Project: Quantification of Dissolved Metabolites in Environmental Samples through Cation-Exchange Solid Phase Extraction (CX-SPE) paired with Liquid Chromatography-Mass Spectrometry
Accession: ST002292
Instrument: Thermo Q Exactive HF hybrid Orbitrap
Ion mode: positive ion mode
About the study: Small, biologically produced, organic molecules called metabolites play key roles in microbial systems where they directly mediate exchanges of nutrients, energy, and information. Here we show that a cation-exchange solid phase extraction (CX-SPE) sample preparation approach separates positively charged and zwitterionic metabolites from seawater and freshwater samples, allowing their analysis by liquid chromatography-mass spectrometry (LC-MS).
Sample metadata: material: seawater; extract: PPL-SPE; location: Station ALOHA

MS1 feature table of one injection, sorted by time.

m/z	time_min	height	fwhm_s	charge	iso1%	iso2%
354.051	7.94	2.2e4	14	-	-	-
680.995	7.94	1.9e4	7	-	-	-
295.129	7.94	1.8e4	7	-	-	-
280.155	7.96	2.6e4	41	-	-	-
379.173	7.96	2.2e4	7	-	-	-
236.128	7.96	2.0e4	14	-	-	-
143.154	7.96	1.8e4	8	-	-	-
181.034	7.97	2.8e4	11	-	-	-
238.108	7.97	2.3e4	34	-	-	-
315.301	7.97	2.0e4	23	-	-	-
341.104	7.97	1.7e4	9	-	-	-
261.122	7.99	2.3e4	23	-	-	-
137.046	8.00	4.2e4	18	-	-	-
107.071	8.00	2.4e4	47	-	-	-
223.108	8.00	2.3e4	15	-	-	-
87.092	8.02	1.7e5	4	-	-	-
102.067	8.02	9.9e4	5	-	-	-
89.072	8.02	6.9e4	7	-	-	-
141.034	8.02	3.2e4	18	-	-	-
412.390	8.04	1.1e5	4	-	-	-
151.098	8.04	1.0e5	4	-	-	-
578.275	8.04	8.3e4	72	-	-	-
120.066	8.04	7.7e4	36	-	-	-
139.098	8.04	6.4e4	4	-	-	-
202.108	8.04	6.2e4	8	-	-	-
275.104	8.04	6.2e4	5	-	-	-
114.067	8.04	6.1e4	6	-	-	-
121.040	8.04	4.5e4	14	-	-	-
297.145	8.04	3.5e4	44	-	-	-
245.114	8.04	3.2e4	8	-	-	-
440.214	8.04	3.2e4	13	-	-	-
410.374	8.04	3.2e4	23	-	-	-
289.140	8.04	3.0e4	4	-	-	-
141.102	8.04	3.0e4	7	-	-	-
254.139	8.04	2.8e4	51	-	-	-
93.034	8.04	2.7e4	58	-	-	-
227.530	8.04	2.7e4	22	-	-	-
298.165	8.04	2.7e4	19	-	-	-
398.125	8.04	2.6e4	12	-	-	-
102.055	8.04	2.5e4	16	-	-	-
213.160	8.04	2.5e4	36	-	-	-
388.197	8.04	2.5e4	27	-	-	-
224.128	8.04	2.4e4	26	-	-	-
283.129	8.04	2.4e4	7	-	-	-
170.027	8.04	2.2e4	33	-	-	-
275.091	8.04	2.2e4	25	-	-	-
523.232	8.04	2.0e4	10	-	-	-
394.189	8.04	1.9e4	12	-	-	-
311.124	8.04	1.8e4	19	-	-	-
549.071	8.05	7.7e4	7	-	-	-
547.073	8.05	5.9e4	7	-	-	-
285.181	8.05	3.0e4	30	-	-	-
145.076	8.05	2.4e4	40	-	-	-
245.096	8.05	2.4e4	29	-	-	-
293.150	8.05	1.7e4	14	-	-	-
196.133	8.07	3.9e4	21	-	-	-
61.062	8.07	3.5e4	111	-	-	-
313.996	8.07	2.5e4	36	-	-	-
284.197	8.07	2.2e4	6	-	-	-
180.160	8.07	2.2e4	37	-	-	-
317.182	8.07	2.1e4	8	-	-	-
201.087	8.07	1.7e4	11	-	-	-
105.045	8.08	1.2e5	21	-	-	-
650.979	8.08	2.7e4	20	-	-	-
90.056	8.08	1.9e4	9	-	-	-
313.142	8.08	1.9e4	17	-	-	-
174.124	8.08	1.8e4	11	-	-	-
163.098	8.10	1.7e5	4	-	-	-
149.082	8.10	1.6e5	4	-	-	-
150.103	8.10	1.1e5	4	-	-	-
178.109	8.10	1.0e5	6	-	-	-
175.098	8.10	1.0e5	7	-	-	-
167.093	8.10	1.0e5	4	-	-	-
164.093	8.10	1.0e5	5	-	-	-
99.067	8.10	8.9e4	6	-	-	-
138.066	8.10	8.7e4	4	-	-	-
168.113	8.10	8.1e4	5	-	-	-
139.098	8.10	7.8e4	5	-	-	-
134.071	8.10	7.5e4	6	-	-	-
181.109	8.10	7.2e4	6	-	-	-
177.114	8.10	6.9e4	9	-	-	-
207.124	8.10	6.8e4	8	-	-	-
153.077	8.10	6.7e4	8	-	-	-
257.152	8.10	6.7e4	17	-	-	-
205.109	8.10	5.4e4	7	-	-	-
273.146	8.10	3.5e4	7	-	-	-
180.113	8.10	3.3e4	7	-	-	-
98.985	8.10	3.2e4	42	-	-	-
255.134	8.10	3.2e4	12	-	-	-
113.046	8.10	2.4e4	9	-	-	-
318.155	8.10	2.2e4	25	-	-	-
253.119	8.10	2.1e4	23	-	-	-
240.160	8.11	3.7e4	33	-	-	-
266.139	8.11	3.0e4	72	-	-	-
225.087	8.11	2.6e4	13	-	-	-
298.176	8.11	2.3e4	28	-	-	-
91.042	8.11	2.0e4	17	-	-	-
198.043	8.13	1.1e5	18	-	-	-
210.113	8.13	3.4e4	60	-	-	-
290.072	8.14	3.5e4	16	-	-	-
166.086	8.14	2.4e4	47	-	-	-
370.186	8.14	1.9e4	19	-	-	-
294.170	8.14	1.8e4	14	-	-	-
429.981	8.16	3.3e4	10	-	-	-
240.123	8.16	2.1e4	16	-	-	-
310.165	8.16	1.9e4	11	-	-	-
118.111	8.18	2.5e4	13	-	-	-
98.097	8.18	2.4e4	33	-	-	-
67.030	8.18	2.2e4	19	-	-	-
296.149	8.18	2.1e4	15	-	-	-
412.196	8.18	1.9e4	7	-	-	-
411.261	8.18	1.7e4	7	-	-	-
312.888	8.19	4.0e4	7	-	-	-
315.846	8.19	2.9e4	7	-	-	-
427.023	8.19	2.8e4	9	-	-	-
511.749	8.19	2.4e4	7	-	-	-
288.144	8.19	2.1e4	26	-	-	-
198.112	8.19	2.0e4	20	-	-	-
220.133	8.19	1.9e4	31	-	-	-
282.170	8.19	1.7e4	6	-	-	-
114.987	8.21	8.1e4	7	-	-	-
64.017	8.21	7.1e4	66	-	-	-
425.025	8.21	5.0e4	10	-	-	-
198.037	8.21	4.2e4	17	-	-	-
310.890	8.21	3.7e4	7	-	-	-
506.794	8.21	3.1e4	7	-	-	-
229.122	8.21	3.1e4	7	-	-	-
508.792	8.21	2.9e4	6	-	-	-
317.843	8.21	2.8e4	6	-	-	-
423.027	8.21	2.4e4	7	-	-	-
140.071	8.21	2.1e4	14	-	-	-
136.994	8.21	2.0e4	14	-	-	-
406.057	8.21	2.0e4	13	-	-	-
605.744	8.21	1.9e4	6	-	-	-
225.123	8.21	1.8e4	9	-	-	-
167.922	8.22	2.8e4	15	-	-	-
330.155	8.22	2.7e4	23	-	-	-
163.075	8.22	2.6e4	75	-	-	-
165.924	8.22	2.6e4	14	-	-	-
142.869	8.22	2.4e4	11	-	-	-
295.129	8.22	2.2e4	26	-	-	-
286.165	8.22	2.0e4	7	-	-	-
398.180	8.22	1.9e4	11	-	-	-
358.150	8.22	1.7e4	6	-	-	-
328.160	8.24	7.2e4	9	-	-	-
205.090	8.24	4.0e4	13	-	-	-
140.986	8.24	2.8e4	48	-	-	-
153.074	8.24	2.7e4	48	-	-	-
144.138	8.24	2.7e4	46	-	-	-
109.102	8.24	2.4e4	23	-	-	-
227.981	8.24	2.4e4	10	-	-	-
414.176	8.24	2.3e4	31	-	-	-
211.071	8.24	2.0e4	8	-	-	-
358.186	8.24	1.8e4	7	-	-	-
299.124	8.24	1.7e4	10	-	-	-
328.139	8.24	1.6e4	9	-	-	-
107.086	8.24	1.6e4	12	-	-	-
161.096	8.25	1.8e4	26	-	-	-
113.060	8.25	1.7e4	22	-	-	-
138.055	8.27	9.8e4	15	-	-	-
212.258	8.27	2.0e4	16	-	-	-
178.986	8.27	2.0e4	11	-	-	-
140.871	8.27	1.9e4	9	-	-	-
108.081	8.27	1.8e4	26	-	-	-
212.165	8.27	1.6e4	10	-	-	-
300.144	8.27	1.6e4	15	-	-	-
257.150	8.28	6.7e4	10	-	-	-
128.144	8.28	4.8e4	31	-	-	-
200.035	8.28	4.1e4	16	-	-	-
265.118	8.28	3.1e4	39	-	-	-
386.181	8.28	2.6e4	35	-	-	-
326.160	8.28	2.3e4	37	-	-	-
142.123	8.28	1.9e4	31	-	-	-
512.504	8.28	1.9e4	25	-	-	-
142.098	8.28	1.8e4	6	-	-	-
164.107	8.28	1.8e4	10	-	-	-
337.983	8.30	1.3e5	22	-	-	-
335.986	8.30	1.3e5	22	-	-	-
437.894	8.30	2.8e4	19	-	-	-
449.338	8.30	2.3e4	21	-	-	-
298.176	8.30	2.3e4	9	-	-	-
289.176	8.30	1.9e4	16	-	-	-
237.087	8.30	1.8e4	12	-	-	-
410.374	8.30	1.7e4	9	-	-	-
429.279	8.30	1.7e4	6	-	-	-
287.110	8.30	1.7e4	11	-	-	-
439.891	8.32	4.8e4	20	-	-	-
284.197	8.32	2.1e4	8	-	-	-
135.044	8.32	2.1e4	22	-	-	-
187.144	8.32	2.0e4	32	-	-	-
245.150	8.32	1.9e4	5	-	-	-
113.046	8.32	1.7e4	6	-	-	-
95.050	8.33	3.1e4	41	-	-	-
307.129	8.33	2.2e4	12	-	-	-
172.153	8.33	2.2e4	46	-	-	-
184.060	8.33	1.8e4	14	-	-	-
124.041	8.33	1.7e4	17	-	-	-
86.097	8.33	1.7e4	15	-	-	-
88.113	8.35	1.4e5	11	-	-	-
198.149	8.35	4.1e4	23	-	-	-
281.113	8.35	1.7e4	12	-	-	-
105.045	8.38	1.1e5	19	-	-	-
106.053	8.38	6.2e4	7	-	-	-
243.105	8.38	5.6e4	14	-	-	-
186.222	8.38	2.4e4	28	-	-	-
497.118	8.38	2.3e4	8	-	-	-
152.071	8.38	2.1e4	29	-	-	-
213.160	8.38	1.8e4	18	-	-	-
208.170	8.38	1.7e4	9	-	-	-
154.050	8.39	6.4e4	36	-	-	-
294.134	8.39	5.5e4	13	-	-	-
150.113	8.39	2.5e4	48	-	-	-
141.066	8.39	1.8e4	7	-	-	-
496.220	8.39	1.8e4	17	-	-	-
279.134	8.39	1.8e4	21	-	-	-
252.138	8.41	2.9e4	24	-	-	-
93.034	8.41	2.2e4	19	-	-	-
132.056	8.41	2.1e4	18	-	-	-
400.197	8.41	2.0e4	24	-	-	-
182.118	8.41	2.0e4	7	-	-	-
264.123	8.41	1.9e4	8	-	-	-
207.124	8.41	1.8e4	8	-	-	-
195.113	8.41	1.7e4	10	-	-	-
284.134	8.43	4.6e4	14	-	-	-
167.154	8.43	2.9e4	50	-	-	-
131.126	8.43	2.2e4	23	-	-	-
453.190	8.43	1.9e4	12	-	-	-
208.097	8.43	1.8e4	13	-	-	-
198.076	8.43	1.7e4	7	-	-	-
227.528	8.44	1.8e4	16	-	-	-
182.081	8.47	2.2e4	30	-	-	-
229.199	8.47	2.0e4	17	-	-	-
82.946	8.47	2.0e4	10	-	-	-
166.065	8.47	1.9e4	11	-	-	-
198.185	8.47	1.8e4	8	-	-	-
445.666	8.49	2.9e4	14	-	-	-
224.128	8.49	2.4e4	10	-	-	-
550.709	8.49	2.3e4	13	-	-	-
214.180	8.49	1.8e4	8	-	-	-
91.042	8.49	1.8e4	10	-	-	-
185.092	8.50	2.6e4	14	-	-	-
256.155	8.50	1.9e4	18	-	-	-
149.060	8.50	1.8e4	10	-	-	-
187.144	8.50	1.8e4	11	-	-	-
105.045	8.52	1.1e5	9	-	-	-
235.165	8.52	2.7e4	12	-	-	-
275.091	8.52	2.2e4	20	-	-	-
167.082	8.52	2.0e4	15	-	-	-
261.121	8.52	1.9e4	18	-	-	-
657.256	8.52	1.9e4	10	-	-	-
140.057	8.52	1.8e4	17	-	-	-
184.108	8.52	1.7e4	9	-	-	-
126.137	8.54	8.5e4	16	-	-	-
353.936	8.54	7.3e4	45	-	-	-
106.053	8.54	6.8e4	100	-	-	-
252.049	8.54	6.1e4	57	-	-	-
80.132	8.54	4.4e4	18	-	-	-
474.145	8.54	3.3e4	13	-	-	-
464.993	8.54	3.2e4	15	-	-	-
505.120	8.54	2.9e4	12	-	-	-
145.986	8.54	2.3e4	20	-	-	-
153.066	8.54	2.2e4	5	-	-	-
278.903	8.54	2.1e4	13	-	-	-
226.211	8.54	1.9e4	15	-	-	-
280.119	8.54	1.6e4	6	-	-	-
315.301	8.54	1.6e4	8	-	-	-
224.150	8.55	1.2e5	23	-	-	-
405.200	8.55	1.0e5	42	-	-	-
294.952	8.55	2.9e4	20	-	-	-
245.096	8.55	2.3e4	13	-	-	-
103.956	8.55	2.2e4	16	-	-	-
78.956	8.55	2.2e4	22	-	-	-
369.101	8.55	2.2e4	11	-	-	-
233.915	8.55	2.1e4	18	-	-	-
466.991	8.55	2.0e4	17	-	-	-
90.056	8.55	2.0e4	10	-	-	-
102.055	8.55	1.9e4	15	-	-	-
579.277	8.55	1.9e4	20	-	-	-
352.047	8.55	1.8e4	12	-	-	-
289.176	8.55	1.8e4	11	-	-	-
438.178	8.55	1.7e4	9	-	-	-
314.018	8.55	1.7e4	7	-	-	-
162.009	8.57	1.6e5	38	-	-	-
413.988	8.57	1.0e5	38	-	-	-
456.027	8.57	8.6e4	38	-	-	-
164.007	8.57	7.9e4	38	-	-	-
294.033	8.57	4.1e4	14	-	-	-
340.123	8.57	2.9e4	15	-	-	-
287.110	8.57	2.6e4	8	-	-	-
251.223	8.57	2.5e4	19	-	-	-
275.104	8.57	2.1e4	18	-	-	-
237.076	8.57	2.1e4	8	-	-	-
475.143	8.57	1.9e4	8	-	-	-
140.959	8.57	1.8e4	12	-	-	-
180.044	8.57	1.6e4	13	-	-	-
181.033	8.58	4.2e4	14	-	-	-
61.068	8.58	2.6e4	35	-	-	-
461.140	8.60	5.3e4	10	-	-	-
170.118	8.60	3.7e4	20	-	-	-
467.147	8.60	3.3e4	13	-	-	-
216.067	8.60	2.4e4	17	-	-	-
232.062	8.60	2.1e4	12	-	-	-
178.986	8.60	1.7e4	14	-	-	-
397.398	8.60	1.7e4	8	-	-	-
339.621	8.61	9.0e4	37	-	-	-
370.963	8.61	3.5e4	38	-	-	-
307.129	8.61	2.7e4	11	-	-	-
406.204	8.61	2.6e4	14	-	-	-
128.071	8.61	2.4e4	26	-	-	-
678.996	8.63	3.5e4	44	-	-	-
164.067	8.65	1.3e5	56	-	-	-
212.033	8.65	9.9e4	37	-	-	-
267.135	8.65	3.9e4	10	-	-	-
117.103	8.66	1.7e5	5	-	-	-
196.119	8.66	1.7e5	3	-	-	-
204.125	8.66	1.6e5	3	-	-	-
153.077	8.66	1.6e5	4	-	-	-
188.093	8.66	1.6e5	3	-	-	-
176.093	8.66	1.6e5	4	-	-	-
191.093	8.66	1.6e5	3	-	-	-
195.124	8.66	1.5e5	4	-	-	-
211.119	8.66	1.5e5	3	-	-	-
164.082	8.66	1.5e5	5	-	-	-
209.103	8.66	1.5e5	3	-	-	-
229.120	8.66	1.5e5	4	-	-	-
219.099	8.66	1.4e5	3	-	-	-
172.108	8.66	1.4e5	6	-	-	-
180.113	8.66	1.4e5	3	-	-	-
152.093	8.66	1.4e5	3	-	-	-
182.104	8.66	1.4e5	3	-	-	-
189.114	8.66	1.3e5	5	-	-	-
232.119	8.66	1.3e5	4	-	-	-
71.061	8.66	1.3e5	7	-	-	-
222.135	8.66	1.3e5	3	-	-	-
180.088	8.66	1.3e5	4	-	-	-
144.077	8.66	1.3e5	7	-	-	-
235.130	8.66	1.3e5	3	-	-	-
96.056	8.66	1.2e5	4	-	-	-
381.110	8.66	1.2e5	3	-	-	-
195.088	8.66	1.2e5	4	-	-	-
129.066	8.66	1.2e5	14	-	-	-
157.097	8.66	1.2e5	7	-	-	-
171.088	8.66	1.2e5	3	-	-	-
247.130	8.66	1.2e5	3	-	-	-
168.077	8.66	1.2e5	3	-	-	-
162.103	8.66	1.1e5	5	-	-	-
273.146	8.66	1.1e5	4	-	-	-
182.093	8.66	1.1e5	3	-	-	-
192.088	8.66	1.1e5	3	-	-	-
141.102	8.66	1.1e5	3	-	-	-
141.074	8.66	1.1e5	3	-	-	-
173.082	8.66	1.0e5	3	-	-	-
123.092	8.66	1.0e5	7	-	-	-
259.130	8.66	1.0e5	3	-	-	-
185.104	8.66	9.9e4	5	-	-	-
180.124	8.66	9.8e4	5	-	-	-
245.115	8.66	9.7e4	5	-	-	-
183.088	8.66	9.4e4	3	-	-	-
107.061	8.66	9.4e4	4	-	-	-
141.066	8.66	9.4e4	5	-	-	-
143.082	8.66	9.3e4	7	-	-	-
250.130	8.66	9.3e4	5	-	-	-
261.146	8.66	9.2e4	4	-	-	-
166.109	8.66	9.1e4	5	-	-	-
230.140	8.66	9.1e4	5	-	-	-
198.124	8.66	9.1e4	28	-	-	-
123.056	8.66	9.1e4	4	-	-	-
227.175	8.66	9.0e4	5	-	-	-
138.077	8.66	9.0e4	3	-	-	-
135.067	8.66	8.9e4	5	-	-	-
238.130	8.66	8.9e4	4	-	-	-
243.135	8.66	8.9e4	5	-	-	-
150.066	8.66	8.9e4	3	-	-	-
121.076	8.66	8.7e4	6	-	-	-
221.115	8.66	8.7e4	3	-	-	-
219.135	8.66	8.6e4	3	-	-	-
223.119	8.66	8.6e4	3	-	-	-
239.149	8.66	8.4e4	4	-	-	-
139.018	8.66	8.4e4	55	-	-	-
246.135	8.66	8.3e4	4	-	-	-
152.118	8.66	8.3e4	3	-	-	-
167.129	8.66	8.1e4	3	-	-	-
120.056	8.66	8.0e4	6	-	-	-
139.062	8.66	7.8e4	4	-	-	-
244.119	8.66	7.5e4	5	-	-	-
155.129	8.66	7.3e4	3	-	-	-
155.082	8.66	7.3e4	5	-	-	-
187.119	8.66	7.2e4	5	-	-	-
164.118	8.66	7.2e4	7	-	-	-
191.129	8.66	7.1e4	6	-	-	-
271.130	8.66	7.1e4	4	-	-	-
241.119	8.66	7.0e4	5	-	-	-
226.130	8.66	7.0e4	3	-	-	-
93.045	8.66	6.9e4	31	-	-	-
218.140	8.66	6.9e4	5	-	-	-
438.193	8.66	6.7e4	31	-	-	-
170.129	8.66	6.7e4	4	-	-	-
127.050	8.66	6.6e4	13	-	-	-
420.121	8.66	6.4e4	15	-	-	-
192.114	8.66	6.4e4	5	-	-	-
